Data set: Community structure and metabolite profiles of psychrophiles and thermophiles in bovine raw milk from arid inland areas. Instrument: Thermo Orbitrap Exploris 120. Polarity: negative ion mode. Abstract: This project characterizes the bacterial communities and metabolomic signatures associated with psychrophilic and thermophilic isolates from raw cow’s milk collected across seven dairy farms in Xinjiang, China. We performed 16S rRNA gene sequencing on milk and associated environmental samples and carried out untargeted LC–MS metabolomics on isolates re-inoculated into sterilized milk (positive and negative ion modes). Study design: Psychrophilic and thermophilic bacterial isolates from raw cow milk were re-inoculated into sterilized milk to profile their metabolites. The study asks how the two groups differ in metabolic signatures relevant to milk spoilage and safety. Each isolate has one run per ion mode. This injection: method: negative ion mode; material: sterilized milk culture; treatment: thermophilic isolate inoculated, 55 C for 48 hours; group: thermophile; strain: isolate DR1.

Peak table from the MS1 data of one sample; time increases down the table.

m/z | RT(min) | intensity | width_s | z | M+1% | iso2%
208.055 | 0.92 | 2.1e4 | 9 | - | - | -
123.009 | 0.92 | 2.0e4 | 3 | - | - | -
720.819 | 0.92 | 2.0e4 | 3 | - | - | -
132.039 | 0.92 | 1.5e4 | 2 | - | - | -
287.089 | 0.93 | 1.7e5 | 4 | 1 | 13 | -
111.020 | 0.93 | 1.6e5 | 2 | - | - | -
624.849 | 0.93 | 2.0e4 | 2 | - | - | -
117.056 | 0.93 | 1.6e4 | 5 | - | - | -
529.885 | 0.93 | 1.6e4 | 3 | - | - | -
242.052 | 0.93 | 1.7e5 | 3 | - | - | -
217.030 | 0.93 | 1.3e5 | 5 | - | - | -
234.924 | 0.93 | 8.4e4 | 6 | - | - | -
216.037 | 0.93 | 3.7e4 | 3 | - | - | -
190.955 | 0.93 | 2.1e4 | 5 | - | - | -
646.834 | 0.93 | 1.6e4 | 3 | - | - | -
100.934 | 0.94 | 1.7e5 | 1 | - | - | -
718.806 | 0.94 | 1.6e4 | 7 | - | - | -
172.958 | 0.94 | 1.9e5 | 3 | - | - | -
218.964 | 0.94 | 4.8e4 | 3 | - | - | -
154.948 | 0.94 | 3.1e4 | 3 | - | - | -
162.940 | 0.95 | 2.5e4 | 3 | - | - | -
138.020 | 0.95 | 1.5e4 | 4 | - | - | -
146.966 | 0.96 | 1.7e5 | 11 | - | - | -
100.934 | 0.97 | 1.7e5 | 3 | - | - | -
144.924 | 0.97 | 4.8e4 | 4 | - | - | -
261.979 | 0.98 | 4.3e4 | 8 | - | - | -
582.830 | 1.00 | 1.5e4 | 8 | - | - | -
650.818 | 1.02 | 1.6e4 | 9 | - | - | -
293.108 | 1.03 | 2.4e4 | 8 | - | - | -
392.903 | 1.04 | 2.3e4 | 10 | - | - | -
408.877 | 1.05 | 1.7e4 | 8 | - | - | -
460.891 | 1.05 | 2.4e4 | 9 | - | - | -
476.865 | 1.05 | 2.0e4 | 12 | - | - | -
194.104 | 1.09 | 1.9e4 | 9 | - | - | -
273.884 | 1.10 | 6.1e4 | 6 | - | - | -
274.881 | 1.10 | 2.4e4 | 6 | - | - | -
258.024 | 1.10 | 2.3e4 | 11 | - | - | -
350.862 | 1.10 | 2.1e4 | 5 | - | - | -
270.890 | 1.10 | 1.5e4 | 6 | - | - | -
112.004 | 1.11 | 1.5e4 | 3 | - | - | -
151.027 | 1.11 | 7.8e4 | 2 | - | - | -
137.036 | 1.12 | 1.2e5 | 2 | - | - | -
112.988 | 1.12 | 1.7e4 | 3 | - | - | -
111.020 | 1.12 | 2.2e5 | 3 | 1 | 5 | -
187.098 | 1.12 | 7.4e4 | 36 | - | - | -
125.025 | 1.12 | 4.1e4 | 4 | - | - | -
242.079 | 1.12 | 4.0e4 | 2 | - | - | -
283.104 | 1.12 | 3.6e4 | 2 | - | - | -
431.132 | 1.12 | 2.8e4 | 2 | - | - | -
186.078 | 1.12 | 2.6e4 | 2 | - | - | -
171.067 | 1.12 | 2.5e4 | 4 | - | - | -
331.068 | 1.12 | 2.3e4 | 2 | - | - | -
281.090 | 1.12 | 2.2e4 | 2 | - | - | -
352.137 | 1.12 | 2.1e4 | 3 | - | - | -
255.063 | 1.12 | 2.0e4 | 2 | - | - | -
189.077 | 1.12 | 1.9e4 | 2 | - | - | -
370.065 | 1.12 | 1.8e4 | 2 | - | - | -
173.056 | 1.12 | 1.7e4 | 4 | - | - | -
168.067 | 1.12 | 1.5e4 | 2 | - | - | -
273.074 | 1.13 | 2.2e5 | 2 | 1 | 12 | -
130.088 | 1.13 | 2.2e5 | 3 | 1 | 6 | -
282.085 | 1.13 | 1.7e5 | 2 | 1 | 30 | -
263.045 | 1.13 | 1.6e5 | 2 | 1 | 13 | 34
169.015 | 1.13 | 1.5e5 | 4 | - | - | -
225.114 | 1.13 | 1.5e5 | 2 | 1 | 16 | -
115.040 | 1.13 | 1.4e5 | 2 | - | - | -
251.079 | 1.13 | 1.1e5 | 2 | 1 | 14 | -
186.114 | 1.13 | 1.1e5 | 2 | 1 | 12 | -
197.043 | 1.13 | 1.0e5 | 2 | - | - | -
257.079 | 1.13 | 9.8e4 | 2 | - | - | -
295.104 | 1.13 | 9.8e4 | 2 | - | - | -
267.074 | 1.13 | 9.4e4 | 2 | - | - | -
180.067 | 1.13 | 8.8e4 | 2 | - | - | -
290.064 | 1.13 | 8.6e4 | 2 | - | - | -
312.096 | 1.13 | 8.1e4 | 2 | - | - | -
158.083 | 1.13 | 7.5e4 | 2 | - | - | -
127.015 | 1.13 | 7.5e4 | 3 | - | - | -
131.072 | 1.13 | 7.3e4 | 2 | - | - | -
135.032 | 1.13 | 6.3e4 | 2 | - | - | -
163.041 | 1.13 | 5.9e4 | 2 | - | - | -
401.121 | 1.13 | 5.6e4 | 2 | - | - | -
190.055 | 1.13 | 5.4e4 | 2 | - | - | -
237.041 | 1.13 | 4.8e4 | 2 | - | - | -
150.043 | 1.13 | 4.8e4 | 2 | - | - | -
293.125 | 1.13 | 4.7e4 | 2 | - | - | -
218.104 | 1.13 | 4.7e4 | 2 | - | - | -
198.005 | 1.13 | 4.6e4 | 2 | - | - | -
173.082 | 1.13 | 4.2e4 | 3 | - | - | -
387.167 | 1.13 | 4.0e4 | 2 | - | - | -
135.045 | 1.13 | 3.6e4 | 2 | - | - | -
251.057 | 1.13 | 3.6e4 | 2 | - | - | -
223.062 | 1.13 | 3.5e4 | 2 | - | - | -
200.057 | 1.13 | 3.5e4 | 2 | - | - | -
212.021 | 1.13 | 3.5e4 | 2 | - | - | -
293.056 | 1.13 | 3.3e4 | 2 | - | - | -
454.158 | 1.13 | 3.2e4 | 4 | - | - | -
181.051 | 1.13 | 3.2e4 | 2 | - | - | -
253.094 | 1.13 | 3.0e4 | 2 | - | - | -
311.051 | 1.13 | 2.9e4 | 2 | - | - | -
272.090 | 1.13 | 2.9e4 | 2 | - | - | -
